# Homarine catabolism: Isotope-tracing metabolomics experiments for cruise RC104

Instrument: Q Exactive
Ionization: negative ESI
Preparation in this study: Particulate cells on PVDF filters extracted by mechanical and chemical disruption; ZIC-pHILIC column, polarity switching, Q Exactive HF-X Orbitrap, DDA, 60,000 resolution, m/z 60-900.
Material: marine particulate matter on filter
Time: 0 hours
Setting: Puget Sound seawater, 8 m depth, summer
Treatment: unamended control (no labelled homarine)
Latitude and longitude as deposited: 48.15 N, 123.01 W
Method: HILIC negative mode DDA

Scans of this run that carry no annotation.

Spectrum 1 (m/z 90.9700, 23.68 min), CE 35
(90.9701 1.00)|(50.0024 0.32)|(74.9895 0.09)|(64.0180 0.06)|(65.0133 0.02)|(64.0054 0.01)

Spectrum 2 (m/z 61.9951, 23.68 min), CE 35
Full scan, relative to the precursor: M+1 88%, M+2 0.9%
(61.9871 1.00)|(61.9952 0.67)|(60.9919 0.01)

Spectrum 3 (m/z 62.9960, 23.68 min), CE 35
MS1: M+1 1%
(62.9961 1.00)

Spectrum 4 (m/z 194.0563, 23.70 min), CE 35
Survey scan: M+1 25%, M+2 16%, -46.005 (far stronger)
(194.0561 1.00)|(109.0396 0.63)|(137.0345 0.56)|(167.0453 0.56)|(125.0346 0.54)|(123.0551 0.50)|(96.0078 0.50)|(65.9972 0.48)|(68.0129 0.47)|(82.0397 0.45)|(110.0233 0.41)|(97.0394 0.40)|(149.0345 0.39)|(153.0296 0.38)|(152.0454 0.38)|(95.0237 0.38)|(176.0456 0.37)|(124.0504 0.35)|(98.0234 0.34)|(83.0237 0.33)|(81.0444 0.32)|(122.0346 0.31)

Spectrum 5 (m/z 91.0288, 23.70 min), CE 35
(91.0289 1.00)|(50.0024 0.25)|(74.9895 0.09)|(64.0180 0.04)|(65.0133 0.03)|(64.0053 0.02)|(63.8849 0.01)|(66.9703 0.01)|(79.0245 0.01)

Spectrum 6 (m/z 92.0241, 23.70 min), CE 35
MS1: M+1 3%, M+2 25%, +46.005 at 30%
(65.0133 1.00)|(92.0241 0.44)|(50.0024 0.04)

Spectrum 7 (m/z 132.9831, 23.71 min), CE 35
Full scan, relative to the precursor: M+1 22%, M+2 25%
(132.9832 1.00)|(91.0289 0.10)|(74.9925 0.09)|(106.0398 0.08)|(65.0133 0.06)|(105.0446 0.03)|(82.0398 0.02)|(67.0289 0.02)|(92.0242 0.02)|(92.0322 0.02)|(64.0180 0.02)|(93.0001 0.02)|(65.9973 0.02)|(106.0285 0.01)|(59.0126 0.01)|(68.0129 0.01)|(81.0446 0.01)|(92.0129 0.01)|(90.0084 0.01)|(107.0240 0.01)|(68.0242 0.01)|(75.9931 0.01)

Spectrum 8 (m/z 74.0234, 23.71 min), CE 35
(74.0235 1.00)|(57.9922 0.94)|(59.9841 0.12)|(59.0126 0.04)

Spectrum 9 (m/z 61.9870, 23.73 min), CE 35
(61.9872 1.00)|(61.9952 0.69)|(60.9920 0.01)

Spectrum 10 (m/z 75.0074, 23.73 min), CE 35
(75.0075 1.00)|(72.9919 0.06)|(57.9923 0.05)

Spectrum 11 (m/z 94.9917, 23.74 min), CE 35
(76.9688 1.00)|(94.9917 0.85)|(68.0129 0.19)|(78.9176 0.07)|(50.0024 0.04)|(67.0289 0.03)|(58.9707 0.02)

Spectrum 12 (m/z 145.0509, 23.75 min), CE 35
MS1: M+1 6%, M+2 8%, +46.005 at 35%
(118.0399 1.00)|(145.0510 0.61)|(77.0133 0.11)|(65.0133 0.10)|(104.0242 0.08)|(91.0289 0.06)|(119.0238 0.05)|(105.0321 0.05)|(64.0181 0.04)|(65.9973 0.04)|(90.0084 0.03)|(92.0241 0.03)|(78.9176 0.02)|(130.0275 0.02)

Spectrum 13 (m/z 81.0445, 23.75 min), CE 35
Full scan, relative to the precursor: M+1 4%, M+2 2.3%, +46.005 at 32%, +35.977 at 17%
(81.0445 1.00)|(65.0133 0.17)|(64.0180 0.04)

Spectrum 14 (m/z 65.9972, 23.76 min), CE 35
(65.9973 1.00)|(66.0085 1.00)|(66.0336 0.01)

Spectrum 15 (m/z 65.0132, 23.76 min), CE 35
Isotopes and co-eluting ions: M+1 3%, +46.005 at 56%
(65.0133 1.00)|(64.0054 0.04)

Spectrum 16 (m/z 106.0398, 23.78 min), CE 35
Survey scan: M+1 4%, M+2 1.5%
(106.0398 1.00)|(65.0133 0.15)|(64.0180 0.10)|(65.9973 0.01)|(79.0289 0.01)

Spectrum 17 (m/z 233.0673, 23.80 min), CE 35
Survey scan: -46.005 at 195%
(192.9715 1.00)|(74.9926 0.47)|(206.0567 0.29)|(233.0678 0.23)|(206.9520 0.17)|(65.9973 0.16)|(83.0238 0.15)|(133.0396 0.15)|(164.0458 0.14)|(122.0349 0.14)|(148.0507 0.13)|(121.0397 0.12)|(95.0239 0.11)|(107.0239 0.11)|(163.0505 0.11)|(146.0352 0.11)|(149.0344 0.10)|(82.0287 0.10)|(162.0666 0.10)|(109.0396 0.09)|(57.0058 0.09)|(91.0291 0.09)

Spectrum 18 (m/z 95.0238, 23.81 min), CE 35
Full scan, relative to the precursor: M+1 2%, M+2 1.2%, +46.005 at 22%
(76.9688 1.00)|(95.0238 0.28)|(68.0129 0.21)|(78.9176 0.07)|(67.0289 0.04)|(50.0024 0.02)|(65.0133 0.02)|(58.9707 0.02)

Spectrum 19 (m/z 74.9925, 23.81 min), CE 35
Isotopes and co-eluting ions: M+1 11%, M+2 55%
(74.9926 1.00)|(72.9918 0.02)|(57.9922 0.01)

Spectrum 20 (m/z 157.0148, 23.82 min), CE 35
(157.0153 1.00)|(90.9702 0.69)|(93.0527 0.59)|(130.0400 0.48)|(65.0133 0.17)|(92.0494 0.15)|(115.0291 0.14)|(74.9926 0.09)|(89.0133 0.08)|(91.0290 0.07)|(79.9800 0.06)|(78.9721 0.05)|(116.0242 0.04)|(106.0397 0.02)|(86.0236 0.02)|(102.0086 0.02)|(133.9844 0.01)|(65.9973 0.01)

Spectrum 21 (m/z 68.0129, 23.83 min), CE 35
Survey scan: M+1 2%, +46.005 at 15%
(68.0129 1.00)|(50.0024 0.36)|(65.9973 0.03)

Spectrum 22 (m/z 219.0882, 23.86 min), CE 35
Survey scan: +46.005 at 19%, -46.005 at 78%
(219.0879 1.00)|(192.0779 0.99)|(65.9972 0.89)|(162.0663 0.86)|(82.0398 0.82)|(148.0506 0.71)|(134.0350 0.66)|(192.0407 0.66)|(133.0396 0.65)|(109.0395 0.61)|(65.0132 0.59)|(149.0344 0.59)|(68.0130 0.58)|(135.0555 0.58)|(160.0508 0.54)|(178.0619 0.52)|(122.0349 0.50)|(81.0445 0.49)|(95.0239 0.48)|(121.0395 0.46)|(151.0500 0.44)|(97.0394 0.41)

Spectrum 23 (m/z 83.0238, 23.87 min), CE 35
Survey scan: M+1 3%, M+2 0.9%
(83.0238 1.00)|(65.0133 0.04)|(68.0003 0.03)|(65.9973 0.01)|(76.9213 0.01)

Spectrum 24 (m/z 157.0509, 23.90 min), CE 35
(90.9701 1.00)|(93.0527 0.85)|(130.0400 0.60)|(157.0511 0.50)|(92.0493 0.28)|(65.0133 0.23)|(115.0290 0.18)|(89.0133 0.13)|(74.9926 0.12)|(91.0290 0.11)|(79.9800 0.07)|(78.9721 0.06)|(116.0243 0.06)|(86.0236 0.03)|(131.0351 0.03)|(106.0399 0.03)|(133.9843 0.03)|(99.0187 0.02)|(58.0286 0.02)|(102.0085 0.02)|(115.0501 0.02)

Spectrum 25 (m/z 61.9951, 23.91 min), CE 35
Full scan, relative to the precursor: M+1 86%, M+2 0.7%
(61.9872 1.00)|(61.9952 0.72)|(60.9919 0.01)

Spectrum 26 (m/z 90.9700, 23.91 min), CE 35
(90.9701 1.00)|(50.0024 0.34)|(74.9896 0.08)|(64.0181 0.06)|(65.0133 0.03)

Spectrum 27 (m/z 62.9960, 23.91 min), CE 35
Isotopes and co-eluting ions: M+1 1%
(62.9961 1.00)

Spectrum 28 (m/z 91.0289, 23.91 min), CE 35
(91.0289 1.00)|(50.0024 0.22)|(74.9896 0.06)|(64.0180 0.04)|(65.0133 0.03)|(65.0164 0.01)

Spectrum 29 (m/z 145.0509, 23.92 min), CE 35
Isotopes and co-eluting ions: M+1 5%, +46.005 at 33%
(118.0400 1.00)|(145.0511 0.64)|(77.0133 0.13)|(65.0134 0.10)|(105.0320 0.09)|(91.0289 0.08)|(104.0241 0.06)|(65.9973 0.05)|(119.0240 0.05)|(64.0181 0.05)|(90.0086 0.04)|(92.0242 0.04)|(103.0291 0.03)|(117.0195 0.03)|(80.9155 0.02)

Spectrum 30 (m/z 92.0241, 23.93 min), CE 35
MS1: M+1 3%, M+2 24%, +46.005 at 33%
(65.0133 1.00)|(92.0242 0.43)|(50.0024 0.04)

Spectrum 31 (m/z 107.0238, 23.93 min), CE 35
(65.0133 1.00)|(65.9973 0.27)|(107.0239 0.17)|(64.0054 0.09)|(66.0085 0.05)|(64.0180 0.03)

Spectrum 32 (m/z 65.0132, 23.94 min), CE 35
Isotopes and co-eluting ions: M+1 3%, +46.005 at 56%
(65.0133 1.00)|(64.0055 0.04)

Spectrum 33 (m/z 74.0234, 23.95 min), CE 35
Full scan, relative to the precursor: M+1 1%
(74.0235 1.00)|(57.9922 0.93)|(59.9841 0.10)|(59.0126 0.04)

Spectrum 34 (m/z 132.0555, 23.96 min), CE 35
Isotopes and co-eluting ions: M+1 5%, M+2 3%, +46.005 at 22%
(91.0289 1.00)|(132.0556 0.87)|(67.0289 0.61)|(105.0446 0.29)|(81.0446 0.19)|(65.0133 0.19)|(77.0133 0.10)|(64.0181 0.10)|(59.0126 0.08)|(74.9925 0.07)|(50.0024 0.04)|(106.0397 0.03)|(105.0195 0.03)|(89.0132 0.02)|(65.9972 0.02)|(58.0286 0.02)

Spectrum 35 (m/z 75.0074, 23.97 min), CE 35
(75.0075 1.00)|(72.9919 0.05)|(57.9922 0.05)

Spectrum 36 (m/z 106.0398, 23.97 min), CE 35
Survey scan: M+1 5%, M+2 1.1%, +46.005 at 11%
(106.0398 1.00)|(65.0133 0.15)|(64.0180 0.10)|(65.9973 0.02)|(79.0289 0.02)

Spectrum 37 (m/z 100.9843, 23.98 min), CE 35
(58.0286 1.00)|(83.0238 0.36)|(56.9945 0.30)|(73.0396 0.24)|(59.0238 0.21)|(57.9922 0.17)|(73.0283 0.16)|(57.0333 0.15)|(74.9926 0.12)|(74.0235 0.10)|(60.9919 0.10)|(72.9919 0.10)|(59.0126 0.09)|(57.0083 0.08)|(73.9953 0.06)|(78.9433 0.05)

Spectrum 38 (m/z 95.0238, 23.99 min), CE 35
(76.9688 1.00)|(95.0238 0.41)|(68.0129 0.30)|(78.9176 0.09)|(67.0289 0.05)|(50.0024 0.05)|(65.9973 0.03)|(65.0133 0.02)

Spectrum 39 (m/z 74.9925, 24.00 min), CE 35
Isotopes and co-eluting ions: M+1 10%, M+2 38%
(74.9926 1.00)|(72.9919 0.02)|(57.9922 0.01)

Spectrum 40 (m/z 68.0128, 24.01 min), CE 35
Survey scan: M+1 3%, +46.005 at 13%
(68.0130 1.00)|(50.0024 0.32)|(65.9973 0.03)

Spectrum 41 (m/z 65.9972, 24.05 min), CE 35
(65.9973 1.00)|(66.0085 0.99)|(66.0337 0.01)

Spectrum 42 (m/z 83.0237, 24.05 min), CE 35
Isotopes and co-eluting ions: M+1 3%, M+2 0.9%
(83.0238 1.00)|(65.0133 0.04)|(68.0003 0.03)|(65.9973 0.02)|(53.9562 0.01)

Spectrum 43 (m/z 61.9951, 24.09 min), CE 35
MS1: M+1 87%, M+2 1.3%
(61.9871 1.00)|(61.9952 0.66)|(60.9919 0.01)

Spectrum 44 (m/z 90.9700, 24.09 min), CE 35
(90.9701 1.00)|(50.0024 0.35)|(74.9895 0.10)|(64.0181 0.06)|(65.0133 0.04)|(64.0054 0.01)|(65.9831 0.01)|(73.0397 0.01)|(54.0821 0.01)

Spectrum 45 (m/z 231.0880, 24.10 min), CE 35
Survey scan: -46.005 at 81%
(190.9742 1.00)|(65.9973 0.14)|(231.0882 0.12)|(133.0396 0.09)|(204.0409 0.09)|(204.0770 0.09)|(65.0132 0.07)|(191.9746 0.07)|(174.0663 0.07)|(160.0507 0.07)|(148.0506 0.06)|(74.9925 0.06)|(68.0129 0.06)|(148.9608 0.06)|(82.0397 0.06)|(176.0454 0.05)|(121.0394 0.05)|(134.0349 0.05)|(118.0398 0.05)|(162.0662 0.05)|(177.0301 0.05)|(190.9182 0.04)

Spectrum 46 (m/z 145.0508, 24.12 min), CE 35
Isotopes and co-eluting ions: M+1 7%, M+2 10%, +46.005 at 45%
(118.0399 1.00)|(145.0509 0.63)|(65.0133 0.13)|(77.0133 0.13)|(91.0290 0.08)|(105.0319 0.07)|(104.0242 0.07)|(119.0239 0.06)|(90.0085 0.05)|(64.0181 0.04)|(130.0274 0.04)|(65.9973 0.03)|(92.0242 0.03)|(117.0447 0.02)|(78.9176 0.02)|(116.0243 0.02)

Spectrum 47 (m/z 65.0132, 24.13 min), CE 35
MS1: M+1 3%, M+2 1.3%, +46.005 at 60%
(65.0133 1.00)|(64.0055 0.04)

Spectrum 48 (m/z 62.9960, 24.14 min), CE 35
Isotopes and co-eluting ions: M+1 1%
(62.9961 1.00)

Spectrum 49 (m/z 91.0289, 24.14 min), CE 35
(91.0289 1.00)|(50.0024 0.26)|(74.9896 0.08)|(64.0180 0.05)|(65.0133 0.02)|(53.9769 0.01)|(59.9661 0.01)|(59.0310 0.01)

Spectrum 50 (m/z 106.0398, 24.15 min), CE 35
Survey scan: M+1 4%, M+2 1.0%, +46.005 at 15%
(106.0399 1.00)|(65.0133 0.16)|(64.0181 0.11)|(65.9974 0.02)|(79.0290 0.01)|(52.9562 0.01)

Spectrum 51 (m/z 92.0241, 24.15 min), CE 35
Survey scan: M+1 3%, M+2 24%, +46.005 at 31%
(65.0133 1.00)|(92.0241 0.38)|(50.0024 0.03)

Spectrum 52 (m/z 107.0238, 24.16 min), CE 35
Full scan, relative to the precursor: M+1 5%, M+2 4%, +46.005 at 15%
(65.0133 1.00)|(65.9973 0.32)|(107.0239 0.20)|(64.0055 0.10)|(66.0085 0.05)|(64.0181 0.02)

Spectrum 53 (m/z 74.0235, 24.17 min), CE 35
(74.0235 1.00)|(57.9922 0.95)|(59.9840 0.10)|(59.0126 0.03)

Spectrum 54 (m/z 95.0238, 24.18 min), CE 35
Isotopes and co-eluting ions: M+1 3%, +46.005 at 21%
(76.9688 1.00)|(95.0239 0.48)|(68.0130 0.32)|(78.9177 0.10)|(67.0290 0.07)|(50.0024 0.06)|(65.0134 0.02)|(58.9707 0.02)|(65.9974 0.02)

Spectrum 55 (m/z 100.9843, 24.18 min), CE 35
(58.0286 1.00)|(56.9946 0.90)|(60.9918 0.56)|(83.0238 0.41)|(57.9922 0.38)|(74.9926 0.34)|(59.0238 0.17)|(73.0395 0.17)|(57.0334 0.13)|(73.0281 0.11)

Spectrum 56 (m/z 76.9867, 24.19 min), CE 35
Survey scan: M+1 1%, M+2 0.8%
(59.9840 1.00)|(76.9900 0.15)|(76.9868 0.05)

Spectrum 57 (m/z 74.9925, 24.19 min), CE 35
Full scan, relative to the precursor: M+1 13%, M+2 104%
(74.9925 1.00)|(72.9918 0.02)|(57.9922 0.01)

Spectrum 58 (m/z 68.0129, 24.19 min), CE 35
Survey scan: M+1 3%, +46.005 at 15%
(68.0129 1.00)|(50.0024 0.35)|(65.9973 0.03)

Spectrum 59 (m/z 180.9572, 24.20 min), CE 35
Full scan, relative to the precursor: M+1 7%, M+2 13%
(74.9926 1.00)|(140.9646 0.47)|(158.9753 0.15)|(180.9575 0.04)|(82.0398 0.03)

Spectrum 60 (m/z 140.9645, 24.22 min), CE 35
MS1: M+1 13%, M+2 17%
(74.9926 1.00)|(114.0085 0.02)|(63.9612 0.02)
